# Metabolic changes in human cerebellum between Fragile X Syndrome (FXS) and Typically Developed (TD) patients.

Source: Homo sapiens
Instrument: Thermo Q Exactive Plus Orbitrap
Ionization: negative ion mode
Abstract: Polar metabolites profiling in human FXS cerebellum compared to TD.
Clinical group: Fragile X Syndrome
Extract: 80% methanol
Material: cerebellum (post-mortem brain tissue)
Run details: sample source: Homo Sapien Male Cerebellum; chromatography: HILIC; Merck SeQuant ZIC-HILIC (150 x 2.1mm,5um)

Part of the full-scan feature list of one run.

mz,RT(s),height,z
133.991,584,2.6e5,-
278.982,585,3.1e6,-
333.060,585,3.1e6,1
135.029,586,5.4e5,-
358.948,586,2.6e5,1
359.120,586,2.3e5,1
259.023,586,5.4e5,1
179.055,587,9.0e6,1
277.033,587,1.8e6,1
197.894,587,1.6e6,1
194.900,587,7.3e5,-
80.964,587,2.4e5,-
231.098,587,2.6e5,1
196.894,589,1.3e7,-
178.884,589,2.0e6,-
194.946,589,2.0e6,-
176.935,589,1.0e6,-
198.893,589,3.9e5,1
161.045,589,3.5e5,1
216.928,589,3.0e5,-
274.873,589,3.1e5,-
133.013,590,8.1e6,1
96.968,590,5.1e6,-
115.003,590,6.0e5,1
94.979,590,5.3e5,-
232.939,590,2.4e5,-
93.033,592,1.1e6,-
106.040,592,9.3e5,-
129.091,592,5.5e5,-
296.820,593,6.4e5,1
445.054,593,3.0e5,1
388.959,594,2.8e5,-
289.033,596,5.4e5,1
274.141,599,2.3e5,1
106.040,602,9.8e5,1
109.040,602,3.3e5,-
89.023,606,6.7e5,-
166.053,606,3.9e5,-
90.932,606,3.2e5,-
133.013,609,4.8e5,-
565.049,609,4.5e5,1
106.040,609,3.8e5,-
89.023,611,6.9e5,-
166.053,611,4.4e5,-
121.028,611,2.3e5,-
362.051,615,5.2e5,1
115.075,615,4.9e5,-
90.932,615,3.0e5,-
241.012,619,1.0e6,1
115.075,619,4.6e5,-
259.023,620,8.4e5,1
89.023,621,7.5e5,-
106.040,621,5.2e5,-
78.958,624,3.3e5,-
106.040,625,5.8e5,-
94.979,625,4.6e5,-
403.009,627,3.2e6,1
90.932,627,3.0e5,-
151.037,627,2.8e5,2
303.084,627,4.3e6,1
401.061,627,3.2e5,1
285.073,628,1.0e6,1
166.053,634,4.0e5,-
121.028,634,2.3e5,-
78.958,637,2.5e5,-
259.023,638,1.7e6,1
106.040,640,6.5e5,-
90.932,641,3.4e5,-
89.023,643,6.8e5,-
143.107,643,2.8e5,-
80.964,643,2.4e5,-
114.933,644,2.4e5,-
89.023,649,7.0e5,-
106.040,650,9.8e5,-
107.035,650,4.0e5,-
90.932,652,3.4e5,-
121.028,657,2.4e5,-
96.959,665,2.0e6,-
216.853,665,6.0e5,-
94.979,665,4.7e5,-
196.885,665,4.5e5,-
107.035,666,5.0e5,-
109.040,666,3.9e5,-
145.051,666,3.3e5,-
132.056,666,3.0e5,-
89.023,669,7.2e5,-
115.075,669,4.7e5,-
143.107,669,2.8e5,-
90.932,674,4.0e5,-
106.040,675,4.9e5,-
89.023,678,6.7e5,-
134.894,678,2.5e5,-
93.033,679,1.0e6,-
166.053,679,4.5e5,-
90.932,681,3.5e5,-
96.968,684,5.3e5,-
90.932,685,4.0e5,-
166.053,687,4.7e5,-
107.035,690,2.4e5,-
114.933,690,2.3e5,-
